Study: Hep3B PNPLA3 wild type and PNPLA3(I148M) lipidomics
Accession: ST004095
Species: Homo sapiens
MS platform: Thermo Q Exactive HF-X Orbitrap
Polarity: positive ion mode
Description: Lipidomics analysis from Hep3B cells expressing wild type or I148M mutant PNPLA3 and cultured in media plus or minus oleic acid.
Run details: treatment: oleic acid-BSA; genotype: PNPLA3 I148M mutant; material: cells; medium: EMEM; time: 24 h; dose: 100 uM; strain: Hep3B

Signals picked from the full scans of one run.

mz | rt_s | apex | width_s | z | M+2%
1483.054 | 686 | 2.8e6 | 14 | - | -
1675.097 | 686 | 2.2e6 | 4 | 1 | -
772.777 | 686 | 1.7e6 | 10 | - | -
1679.110 | 686 | 1.6e6 | 7 | 1 | -
1554.069 | 687 | 4.2e6 | 8 | 1 | 69
1515.060 | 687 | 1.7e6 | 6 | - | -
1592.164 | 687 | 1.2e6 | 10 | 1 | -
1550.117 | 688 | 5.5e6 | 10 | 1 | 52
750.536 | 688 | 2.2e6 | 8 | - | -
1542.149 | 689 | 6.3e6 | 12 | 1 | 57
575.503 | 689 | 6.0e6 | 14 | 1 | -
1558.087 | 689 | 2.7e6 | 9 | 1 | 47
802.606 | 689 | 1.7e6 | 25 | - | -
771.514 | 689 | 1.4e6 | 7 | - | -
651.534 | 689 | 3.8e6 | 7 | 1 | -
1546.101 | 689 | 1.9e6 | 10 | 1 | -
1580.087 | 689 | 1.3e6 | 10 | 1 | 103
1476.090 | 689 | 1.1e6 | 15 | - | -
1421.016 | 689 | 7.0e5 | 9 | 1 | -
1572.114 | 690 | 1.6e6 | 8 | 1 | -
1508.076 | 690 | 1.5e6 | 18 | 1 | -
1534.096 | 690 | 1.4e6 | 8 | - | -
571.461 | 690 | 7.9e5 | 23 | - | -
719.595 | 691 | 2.8e6 | 12 | - | -
810.526 | 691 | 2.6e6 | 10 | 1 | -
1474.084 | 691 | 2.2e6 | 16 | - | -
1576.125 | 691 | 1.9e6 | 8 | 1 | -
1505.061 | 691 | 1.8e6 | 6 | - | -
796.524 | 691 | 1.5e6 | 20 | - | -
823.544 | 691 | 1.1e6 | 23 | - | -
736.509 | 691 | 9.5e5 | 19 | - | -
758.183 | 691 | 9.0e5 | 6 | - | -
738.505 | 692 | 1.4e6 | 11 | 1 | -
880.589 | 693 | 2.2e6 | 7 | 1 | -
816.550 | 693 | 1.2e6 | 9 | - | -
707.490 | 693 | 9.3e5 | 8 | - | -
1533.099 | 693 | 9.2e5 | 11 | - | -
723.510 | 694 | 3.9e6 | 15 | 1 | 18
1568.164 | 694 | 3.6e6 | 11 | 1 | -
1501.102 | 694 | 3.1e6 | 11 | 1 | -
822.540 | 694 | 2.4e6 | 17 | - | -
779.189 | 694 | 1.6e6 | 10 | - | -
1596.118 | 694 | 1.2e6 | 12 | 1 | -
863.563 | 694 | 9.1e5 | 6 | - | -
282.279 | 694 | 8.4e5 | 9 | - | -
496.420 | 694 | 7.9e5 | 10 | - | -
1536.097 | 694 | 7.4e5 | 7 | - | -
1448.047 | 694 | 6.8e5 | 6 | - | -
790.578 | 695 | 3.3e6 | 12 | - | -
778.198 | 695 | 3.1e6 | 11 | - | -
791.049 | 695 | 3.0e6 | 11 | - | -
731.604 | 695 | 2.7e6 | 12 | - | -
830.566 | 695 | 2.1e6 | 16 | 1 | -
792.065 | 695 | 1.4e6 | 9 | - | -
1458.051 | 695 | 1.1e6 | 5 | 1 | -
739.571 | 695 | 8.3e5 | 13 | - | -
736.658 | 695 | 7.4e5 | 8 | - | -
770.568 | 696 | 3.3e6 | 14 | 1 | -
1530.070 | 696 | 1.3e6 | 12 | 1 | -
1571.105 | 696 | 1.1e6 | 4 | - | -
757.556 | 696 | 8.0e5 | 4 | - | -
1563.090 | 696 | 8.0e5 | 5 | - | -
762.487 | 696 | 7.7e5 | 8 | - | -
1579.077 | 696 | 7.7e5 | 7 | - | -
1560.123 | 696 | 7.1e5 | 4 | - | -
739.650 | 696 | 6.7e5 | 7 | - | -
1557.083 | 696 | 6.5e5 | 6 | - | -
748.494 | 696 | 6.4e5 | 8 | - | -
775.547 | 697 | 5.1e6 | 15 | 1 | -
834.527 | 697 | 2.0e6 | 12 | 1 | -
214.384 | 697 | 1.6e6 | 13 | - | -
828.622 | 697 | 1.4e6 | 18 | - | -
1522.084 | 697 | 8.5e5 | 7 | - | -
1601.086 | 697 | 6.5e5 | 4 | - | -
1520.082 | 697 | 6.4e5 | 4 | - | -
764.522 | 697 | 4.2e6 | 10 | 1 | -
1527.119 | 697 | 3.6e6 | 8 | 1 | -
816.590 | 697 | 3.0e6 | 14 | 1 | -
821.586 | 697 | 2.2e6 | 12 | - | -
797.529 | 697 | 1.5e6 | 13 | 1 | -
864.572 | 697 | 1.3e6 | 12 | 1 | -
699.603 | 697 | 9.3e5 | 18 | - | -
1510.074 | 697 | 7.8e5 | 12 | - | -
1484.067 | 698 | 2.6e6 | 6 | 1 | 67
656.523 | 698 | 2.5e6 | 8 | 1 | -
214.380 | 698 | 2.0e6 | 34 | - | -
1549.099 | 698 | 8.9e5 | 5 | - | -
846.600 | 699 | 9.4e5 | 14 | - | -
688.520 | 700 | 7.1e5 | 23 | - | -
820.585 | 701 | 4.7e6 | 12 | - | -
729.657 | 701 | 5.7e5 | 9 | - | -
653.549 | 702 | 1.9e6 | 5 | - | -
728.522 | 702 | 1.4e6 | 12 | 1 | -
770.508 | 702 | 9.8e5 | 14 | - | -
860.539 | 702 | 9.2e5 | 7 | - | -
847.602 | 702 | 6.2e5 | 10 | - | -
246.101 | 702 | 5.8e5 | 11 | - | -
690.542 | 703 | 2.2e6 | 12 | - | -
1478.114 | 703 | 6.9e5 | 8 | 1 | -
527.434 | 703 | 6.2e5 | 6 | - | -
666.658 | 704 | 9.5e5 | 20 | - | -
1565.144 | 704 | 8.5e5 | 5 | - | -
804.552 | 705 | 4.4e6 | 8 | 1 | -
1495.144 | 705 | 1.6e6 | 18 | - | -
753.242 | 705 | 9.0e5 | 4 | - | -
767.577 | 705 | 6.5e5 | 3 | - | -
1561.186 | 705 | 9.8e5 | 11 | - | -
1591.164 | 705 | 6.6e5 | 6 | - | -
797.650 | 706 | 1.8e6 | 15 | - | -
1473.159 | 706 | 1.6e6 | 9 | 1 | -
826.559 | 706 | 1.2e6 | 16 | - | -
691.546 | 706 | 1.1e6 | 17 | - | -
843.582 | 706 | 1.0e6 | 14 | - | -
1505.220 | 706 | 8.3e5 | 7 | - | -
1506.219 | 707 | 7.1e6 | 9 | 1 | 45
791.572 | 707 | 4.0e6 | 16 | - | -
1511.176 | 707 | 2.6e6 | 11 | 1 | 49
1485.162 | 707 | 1.3e6 | 11 | 1 | 45
750.580 | 707 | 9.3e5 | 14 | - | -
759.701 | 708 | 4.3e6 | 6 | - | -
1537.192 | 708 | 3.2e6 | 13 | 1 | 42
751.599 | 708 | 2.3e6 | 13 | - | -
760.716 | 708 | 1.8e6 | 6 | - | -
780.590 | 708 | 7.8e5 | 18 | - | -
666.603 | 708 | 6.7e5 | 8 | - | -
765.103 | 708 | 6.4e5 | 10 | - | -
1533.152 | 708 | 6.3e5 | 9 | - | -
1499.176 | 709 | 3.7e6 | 11 | 1 | 42
214.384 | 709 | 1.7e6 | 11 | - | -
1530.146 | 709 | 1.6e6 | 15 | 1 | -
658.510 | 709 | 1.5e6 | 48 | - | -
740.639 | 709 | 1.3e6 | 7 | - | -
827.560 | 709 | 8.4e5 | 13 | - | -
1528.206 | 709 | 8.3e5 | 9 | 1 | -
753.223 | 710 | 1.1e6 | 8 | - | -
798.654 | 710 | 9.8e5 | 15 | - | -
520.508 | 710 | 6.5e5 | 6 | - | -
682.539 | 711 | 8.1e5 | 6 | - | -
1052.710 | 712 | 2.6e6 | 7 | 1 | -
743.604 | 712 | 1.1e6 | 14 | 1 | -
1504.133 | 712 | 1.0e6 | 18 | - | -
862.621 | 712 | 5.3e5 | 8 | - | -
644.494 | 712 | 1.1e6 | 50 | - | -
1492.130 | 712 | 9.2e5 | 7 | - | -
778.604 | 712 | 8.5e5 | 11 | - | -
1545.163 | 712 | 8.1e5 | 19 | - | -
1496.147 | 713 | 1.3e6 | 18 | - | -
570.546 | 714 | 2.1e6 | 7 | 1 | -
710.560 | 714 | 1.4e6 | 9 | - | -
1563.208 | 714 | 8.9e5 | 11 | 1 | -
1516.125 | 714 | 8.4e5 | 17 | - | -
796.525 | 714 | 8.3e5 | 10 | - | -
807.637 | 714 | 7.0e5 | 12 | - | -
726.506 | 714 | 5.9e5 | 7 | - | -
860.616 | 715 | 2.2e6 | 20 | 1 | -
1556.166 | 715 | 8.3e5 | 13 | 1 | -
705.525 | 716 | 4.8e6 | 11 | - | -
1519.146 | 716 | 1.8e6 | 10 | - | -
1551.121 | 716 | 8.7e5 | 10 | 1 | -
591.534 | 716 | 6.0e5 | 8 | - | -
777.565 | 716 | 5.3e5 | 9 | - | -
601.518 | 717 | 2.9e6 | 11 | 1 | -
684.203 | 717 | 1.3e6 | 22 | - | -
341.305 | 717 | 8.5e5 | 8 | - | -
868.588 | 717 | 7.7e5 | 5 | - | -
744.544 | 718 | 5.8e6 | 12 | - | -
820.610 | 718 | 2.6e6 | 10 | 1 | -
339.289 | 718 | 2.1e6 | 11 | - | -
367.320 | 718 | 1.7e6 | 5 | - | -
1512.096 | 718 | 1.0e6 | 9 | - | -
932.620 | 718 | 9.3e5 | 6 | - | -
1525.191 | 718 | 7.7e5 | 10 | - | -
803.579 | 718 | 7.6e5 | 7 | - | -
1526.108 | 718 | 7.3e5 | 20 | - | -
1489.103 | 718 | 7.2e5 | 13 | - | -
738.646 | 718 | 7.1e5 | 21 | - | -
703.655 | 718 | 5.1e5 | 5 | - | -
1520.149 | 719 | 1.3e6 | 11 | 1 | -
1550.119 | 719 | 8.4e5 | 11 | - | -
1508.068 | 719 | 6.8e5 | 5 | 1 | -
856.582 | 719 | 6.7e5 | 14 | - | -
625.518 | 719 | 4.0e6 | 8 | 1 | -
833.586 | 719 | 3.4e6 | 34 | - | -
1539.114 | 719 | 1.1e6 | 10 | - | -
563.503 | 719 | 1.1e6 | 10 | 1 | -
1532.069 | 719 | 1.0e6 | 4 | 1 | -
1576.129 | 719 | 8.7e5 | 9 | 1 | -
686.200 | 719 | 5.9e5 | 18 | - | -
889.580 | 720 | 6.3e6 | 6 | 1 | 17
818.568 | 720 | 3.8e6 | 9 | 1 | -
911.564 | 720 | 1.4e6 | 10 | 1 | -
1534.085 | 720 | 1.4e6 | 9 | 1 | -
702.536 | 720 | 1.3e6 | 55 | - | -
930.606 | 720 | 1.1e6 | 5 | - | -
1656.117 | 720 | 9.1e5 | 3 | - | -
1513.100 | 720 | 8.6e5 | 10 | - | -
1553.133 | 720 | 7.9e5 | 15 | - | -
653.549 | 720 | 7.5e5 | 8 | - | -
1526.201 | 720 | 5.7e5 | 11 | - | -
1514.112 | 721 | 1.4e6 | 14 | 1 | -
1543.141 | 721 | 7.7e5 | 6 | 1 | -
832.582 | 722 | 6.6e6 | 33 | - | -
1540.127 | 722 | 1.6e6 | 10 | 1 | -
1522.162 | 722 | 9.6e5 | 19 | - | -
790.535 | 723 | 4.1e6 | 9 | 1 | -
1578.143 | 723 | 1.2e6 | 10 | 1 | -
651.534 | 723 | 1.0e6 | 13 | 1 | -
752.520 | 723 | 7.9e5 | 6 | - | -
1564.124 | 723 | 7.6e5 | 9 | 1 | -
1559.088 | 723 | 6.4e5 | 6 | 1 | -
931.611 | 723 | 5.7e5 | 4 | - | -
627.534 | 724 | 5.6e6 | 8 | 1 | -
822.600 | 724 | 5.2e6 | 19 | 1 | -
589.518 | 724 | 2.0e6 | 9 | 1 | -
496.420 | 724 | 1.1e6 | 34 | - | -
804.592 | 724 | 8.2e5 | 14 | - | -
848.555 | 724 | 7.6e5 | 15 | - | -
1527.115 | 724 | 7.6e5 | 21 | - | -
804.551 | 724 | 5.2e5 | 12 | - | -
818.605 | 725 | 2.4e6 | 35 | 1 | -
1536.097 | 725 | 1.7e6 | 7 | 1 | -
632.524 | 725 | 7.3e5 | 15 | - | -
715.662 | 725 | 7.1e5 | 9 | - | -
816.622 | 725 | 5.5e5 | 12 | - | -
717.561 | 726 | 2.3e6 | 19 | - | -
1498.083 | 726 | 9.4e5 | 9 | 1 | 83
778.900 | 726 | 7.3e5 | 12 | - | -
766.345 | 726 | 7.2e5 | 15 | - | -
695.644 | 726 | 6.0e5 | 8 | - | -
740.643 | 726 | 5.5e5 | 14 | - | -
817.389 | 726 | 5.0e5 | 8 | - | -
1306.064 | 726 | 9.0e5 | 9 | 1 | -
713.655 | 727 | 3.2e6 | 9 | 1 | -
685.204 | 727 | 9.2e5 | 9 | - | -
700.606 | 727 | 7.1e5 | 25 | - | -
704.631 | 727 | 6.0e5 | 29 | - | -
716.558 | 728 | 5.1e6 | 24 | - | -
692.558 | 728 | 4.9e6 | 20 | 1 | 11
576.475 | 728 | 3.7e6 | 9 | 1 | -
282.279 | 728 | 1.3e6 | 10 | - | -
214.383 | 728 | 1.1e6 | 10 | - | -
824.607 | 728 | 9.5e5 | 15 | - | -
1332.078 | 728 | 8.7e5 | 9 | 1 | -
1082.039 | 728 | 7.2e5 | 6 | 1 | -
1522.080 | 728 | 6.3e5 | 7 | 1 | -
850.559 | 728 | 5.3e5 | 11 | - | -
1507.140 | 728 | 5.3e5 | 3 | - | -
932.622 | 728 | 5.0e5 | 5 | - | -
311.258 | 728 | 5.0e5 | 17 | - | -
264.268 | 729 | 4.4e6 | 7 | 1 | -
502.498 | 729 | 3.9e6 | 7 | 1 | -
613.519 | 729 | 2.9e6 | 8 | 1 | 12
1076.031 | 729 | 2.1e6 | 5 | 1 | 37
1635.524 | 729 | 7.4e5 | 4 | 1 | -
810.548 | 729 | 5.8e5 | 19 | - | -
730.683 | 729 | 5.7e5 | 10 | - | -
1370.095 | 729 | 5.6e5 | 5 | 1 | -
1501.100 | 729 | 5.3e5 | 10 | - | -
582.556 | 730 | 4.4e6 | 8 | 1 | 11
890.656 | 730 | 8.0e5 | 8 | - | -
1113.987 | 730 | 8.0e5 | 5 | - | -
468.389 | 730 | 7.6e5 | 48 | - | -
571.461 | 730 | 7.0e5 | 31 | - | -
848.618 | 730 | 6.4e5 | 34 | 1 | -
1344.079 | 730 | 6.0e5 | 7 | - | -
1124.976 | 731 | 1.6e6 | 10 | 1 | -
718.645 | 731 | 9.6e5 | 25 | 1 | -
1313.108 | 731 | 8.8e5 | 10 | 1 | -
1292.047 | 731 | 6.2e5 | 6 | 1 | -
657.592 | 732 | 1.3e6 | 25 | - | -
668.617 | 732 | 1.2e6 | 28 | - | -
802.559 | 732 | 6.2e5 | 12 | - | -
526.519 | 732 | 5.4e5 | 6 | - | -
776.544 | 732 | 5.7e6 | 11 | 1 | 13
864.574 | 732 | 9.2e5 | 8 | 1 | -
693.686 | 732 | 7.5e5 | 9 | 1 | -
901.578 | 732 | 7.3e5 | 5 | 1 | -
582.509 | 732 | 6.6e5 | 23 | 1 | -
836.543 | 733 | 2.8e6 | 12 | 1 | -
665.598 | 733 | 1.7e6 | 26 | 1 | -
658.540 | 733 | 1.5e6 | 8 | 1 | -
886.632 | 733 | 1.2e6 | 14 | 1 | -
591.534 | 733 | 1.1e6 | 12 | 1 | -
642.553 | 733 | 1.1e6 | 6 | - | -
666.658 | 733 | 1.1e6 | 26 | - | -
663.494 | 733 | 8.6e5 | 8 | 1 | 31
838.558 | 734 | 4.7e6 | 10 | 1 | -
918.606 | 734 | 2.0e6 | 6 | 1 | -
641.550 | 734 | 1.4e6 | 6 | - | -
687.631 | 734 | 1.3e6 | 32 | 1 | -
587.464 | 734 | 1.2e6 | 12 | 1 | -
313.321 | 734 | 7.5e5 | 21 | - | -
679.469 | 734 | 7.2e5 | 5 | - | -
658.595 | 734 | 6.5e5 | 28 | - | -
570.457 | 736 | 2.0e6 | 48 | - | -
438.378 | 736 | 8.7e5 | 29 | - | -
902.817 | 736 | 8.2e5 | 5 | 1 | -
876.801 | 736 | 6.4e5 | 7 | - | -
681.650 | 737 | 5.6e6 | 35 | - | -
723.601 | 737 | 2.4e6 | 20 | - | -
482.405 | 737 | 1.3e6 | 27 | - | -
699.603 | 737 | 1.1e6 | 25 | - | -
628.499 | 737 | 1.1e6 | 29 | - | -
719.607 | 737 | 1.1e6 | 12 | 1 | -
600.468 | 737 | 1.1e6 | 61 | - | -
707.491 | 737 | 6.7e5 | 13 | 1 | -
659.513 | 737 | 5.9e5 | 29 | - | -
833.652 | 737 | 4.9e5 | 11 | 1 | -
686.627 | 738 | 4.4e6 | 36 | - | -
702.651 | 738 | 1.2e6 | 28 | 1 | -
512.415 | 738 | 1.1e6 | 32 | - | -
556.441 | 738 | 1.0e6 | 57 | - | -
572.524 | 738 | 1.0e6 | 6 | 1 | -
246.101 | 738 | 7.3e5 | 33 | - | -
844.584 | 739 | 2.2e6 | 8 | 1 | 16
271.151 | 739 | 5.5e5 | 16 | - | -
338.341 | 739 | 5.2e5 | 32 | - | -
745.656 | 740 | 2.5e6 | 15 | - | -
614.483 | 740 | 2.2e6 | 33 | 1 | -
667.613 | 740 | 2.0e6 | 33 | - | -
800.607 | 740 | 1.6e6 | 14 | - | -
227.070 | 740 | 1.2e6 | 49 | - | -
613.480 | 740 | 7.7e5 | 6 | - | -
682.653 | 740 | 2.8e6 | 35 | - | -
665.655 | 740 | 2.0e6 | 33 | - | -
526.431 | 740 | 1.7e6 | 63 | 1 | -
729.661 | 740 | 1.7e6 | 15 | 1 | -
742.574 | 740 | 1.7e6 | 17 | - | -
707.605 | 740 | 1.3e6 | 22 | 1 | -
584.473 | 740 | 1.1e6 | 39 | - | -
608.524 | 740 | 6.0e5 | 8 | 1 | -
757.692 | 740 | 5.9e5 | 11 | - | -
725.687 | 740 | 5.2e5 | 17 | 1 | -
577.519 | 741 | 2.6e6 | 12 | - | -
274.274 | 741 | 1.9e6 | 22 | 1 | -
724.605 | 741 | 1.2e6 | 22 | 1 | -
692.523 | 741 | 5.0e5 | 7 | - | -
790.576 | 741 | 5.0e5 | 7 | - | -
683.608 | 742 | 1.7e6 | 32 | 1 | -
637.479 | 743 | 6.5e5 | 4 | 1 | -
653.453 | 743 | 5.1e5 | 5 | - | -
586.516 | 744 | 2.0e6 | 9 | 1 | -
578.522 | 744 | 1.2e6 | 12 | - | -
632.525 | 744 | 8.4e5 | 7 | - | -
718.573 | 745 | 6.3e6 | 18 | 1 | 10
858.597 | 745 | 4.4e6 | 5 | 1 | -
882.598 | 745 | 1.8e6 | 5 | - | -
540.447 | 745 | 1.1e6 | 29 | - | -
856.581 | 746 | 2.7e6 | 4 | 1 | -
564.534 | 746 | 2.6e6 | 10 | 1 | -
546.524 | 746 | 2.6e6 | 9 | 1 | -
603.534 | 746 | 2.2e6 | 10 | 1 | -
820.619 | 746 | 1.3e6 | 5 | - | -
778.607 | 746 | 1.3e6 | 4 | - | -
772.525 | 747 | 3.3e6 | 4 | 1 | -
757.619 | 747 | 2.4e6 | 6 | 1 | -
932.622 | 747 | 2.3e6 | 4 | 1 | -
744.588 | 747 | 2.2e6 | 7 | - | -
655.566 | 747 | 2.0e6 | 4 | - | -
780.590 | 747 | 1.3e6 | 5 | - | -
728.785 | 748 | 5.4e6 | 6 | - | -
740.422 | 748 | 5.4e6 | 6 | - | -
1516.126 | 748 | 2.4e6 | 3 | 1 | 90
1544.155 | 748 | 2.1e6 | 12 | - | -
1571.182 | 748 | 2.1e6 | 4 | - | -
1528.130 | 748 | 2.2e6 | 10 | - | -
1595.185 | 748 | 1.6e6 | 4 | 1 | -
760.713 | 750 | 6.6e6 | 10 | - | -
795.570 | 751 | 7.4e6 | 16 | - | -
760.411 | 751 | 3.8e6 | 10 | - | -
771.573 | 751 | 3.2e6 | 12 | - | -
906.605 | 751 | 3.1e6 | 6 | 1 | -
798.540 | 751 | 2.7e6 | 10 | - | -
1542.144 | 751 | 1.7e6 | 9 | 1 | -
767.773 | 752 | 5.6e6 | 13 | 1 | -
755.476 | 752 | 5.0e6 | 12 | - | -
760.185 | 752 | 4.2e6 | 5 | - | -
756.469 | 752 | 1.3e6 | 5 | - | -
760.197 | 753 | 5.8e6 | 15 | 1 | -
760.982 | 753 | 4.8e6 | 9 | - | -
1900.955 | 753 | 3.0e6 | 6 | - | -
1531.151 | 753 | 2.6e6 | 5 | 2 | -
761.210 | 753 | 2.5e6 | 9 | - | -
780.059 | 753 | 2.4e6 | 7 | - | -
1521.281 | 753 | 2.1e6 | 8 | - | -
1530.135 | 753 | 1.4e6 | 9 | - | -
1151.867 | 754 | 3.3e6 | 6 | 2 | -
1900.451 | 754 | 3.2e6 | 5 | 1 | -
760.737 | 754 | 3.8e6 | 11 | - | -
1532.656 | 754 | 2.3e6 | 5 | - | -
302.791 | 754 | 1.9e6 | 29 | - | -
1532.154 | 755 | 3.8e6 | 7 | - | -
772.075 | 755 | 2.6e6 | 10 | - | -
1529.135 | 755 | 2.3e6 | 9 | - | -
762.509 | 756 | 3.5e6 | 7 | - | -
651.535 | 756 | 3.4e6 | 5 | - | -
652.538 | 756 | 2.6e6 | 5 | - | -
214.382 | 757 | 4.8e6 | 28 | - | -
1165.377 | 757 | 2.3e6 | 3 | - | -
786.416 | 758 | 2.1e6 | 5 | - | -
